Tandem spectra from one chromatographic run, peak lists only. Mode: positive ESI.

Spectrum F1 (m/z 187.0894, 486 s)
116.046 | 100
115.054 | 92
104.047 | 57
130.039 | 37
105.030 | 34
103.051 | 30
117.048 | 28
120.045 | 26
119.057 | 21
132.051 | 19
90.034 | 13
92.041 | 13
102.033 | 12
131.057 | 12
157.076 | 12
134.076 | 12
118.060 | 11
89.037 | 10

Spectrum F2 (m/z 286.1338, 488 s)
286.134 | 100
267.113 | 22
143.074 | 12
268.116 | 10
115.053 | 6
269.117 | 5
156.078 | 4
130.064 | 4
270.095 | 3
140.048 | 3
116.050 | 3
125.069 | 2
142.062 | 2
110.074 | 2
157.064 | 1
107.045 | 1
132.046 | 1
136.071 | 1

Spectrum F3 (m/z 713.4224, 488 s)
713.416 | 100
123.113 | 10
102.088 | 8
115.037 | 5
299.075 | 5
110.093 | 4
318.141 | 4
377.135 | 4
300.076 | 3
392.124 | 3
535.978 | 3
543.213 | 3
432.066 | 3
396.115 | 3
433.233 | 3
298.223 | 3
363.125 | 2
581.408 | 2

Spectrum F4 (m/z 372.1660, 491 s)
372.169 | 100
270.102 | 34
370.153 | 14
287.106 | 11
271.102 | 10
353.166 | 8
315.134 | 8
279.077 | 7
286.099 | 6
107.048 | 6
267.124 | 6
121.068 | 5
268.111 | 4
306.168 | 4
272.119 | 4
356.137 | 4
296.119 | 4
258.107 | 4

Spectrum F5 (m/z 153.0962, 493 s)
111.053 | 100
135.109 | 23
92.043 | 12
111.948 | 11

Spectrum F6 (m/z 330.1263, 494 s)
287.088 | 100
116.062 | 78
304.113 | 58
106.058 | 58
300.155 | 58
269.124 | 55
302.133 | 54
132.080 | 52
313.124 | 48
267.090 | 47
314.127 | 45
295.126 | 43
182.083 | 41
286.108 | 39
101.056 | 39
296.117 | 38
282.115 | 37
312.142 | 36

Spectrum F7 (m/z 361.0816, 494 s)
343.122 | 100
299.106 | 76
359.121 | 69
344.110 | 63
300.101 | 54
116.045 | 53
358.160 | 51
251.056 | 50
298.121 | 50
109.038 | 48
121.095 | 47
130.057 | 47
341.201 | 46
94.060 | 45
325.133 | 45
103.052 | 44
96.037 | 43
115.057 | 43

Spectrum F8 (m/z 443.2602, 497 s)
286.134 | 100
299.113 | 85
441.151 | 42
233.120 | 32
146.062 | 32
284.114 | 31
273.092 | 27
300.125 | 26
274.163 | 24
292.116 | 24
297.074 | 23
313.131 | 21
411.168 | 21
110.058 | 18
327.074 | 18
399.089 | 18
247.288 | 17
294.168 | 17

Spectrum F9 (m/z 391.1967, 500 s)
329.075 | 100
311.075 | 43
389.148 | 39
373.105 | 19
275.080 | 18
314.081 | 18
317.129 | 18
375.172 | 18
344.158 | 18
352.092 | 18
285.088 | 17
345.103 | 17
107.058 | 15
110.066 | 15
283.134 | 15
304.142 | 15
373.209 | 14
357.080 | 12

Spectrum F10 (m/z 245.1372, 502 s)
120.079 | 100
103.052 | 63
154.075 | 19
98.054 | 18
121.084 | 9
104.056 | 9
105.069 | 8
125.070 | 6
153.066 | 5
91.049 | 5
137.071 | 3
112.027 | 3
97.066 | 3
118.063 | 3
131.051 | 2
119.069 | 2
172.110 | 2
126.077 | 2

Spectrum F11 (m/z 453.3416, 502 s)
453.342 | 100
435.334 | 21
100.109 | 12
436.344 | 4
111.049 | 3
263.078 | 2
120.080 | 1
112.026 | 1
105.062 | 1
451.159 | 1
154.067 | 1
324.143 | 1
336.243 | 1
313.119 | 1
326.264 | 1
282.088 | 1
450.888 | 1
126.069 | 1

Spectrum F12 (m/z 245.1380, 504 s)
120.079 | 100
103.052 | 63
98.053 | 18
154.074 | 18
121.081 | 10
104.056 | 7
112.027 | 7
125.068 | 6
153.065 | 5
91.050 | 5
137.070 | 4
131.047 | 4
105.067 | 4
126.075 | 3
97.047 | 3
93.065 | 3
130.063 | 3
172.116 | 2

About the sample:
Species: Bacteria (unidentified marine isolate)
Instrument: micrOTOF-Q II
Preparation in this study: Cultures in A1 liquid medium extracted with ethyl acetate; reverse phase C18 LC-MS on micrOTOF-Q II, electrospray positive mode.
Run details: medium: A1 liquid medium; extract: ethyl acetate; material: bacterial culture extract; method: C18 reverse phase, ESI positive, micrOTOF-Q II; insecticidal activity class: C
Data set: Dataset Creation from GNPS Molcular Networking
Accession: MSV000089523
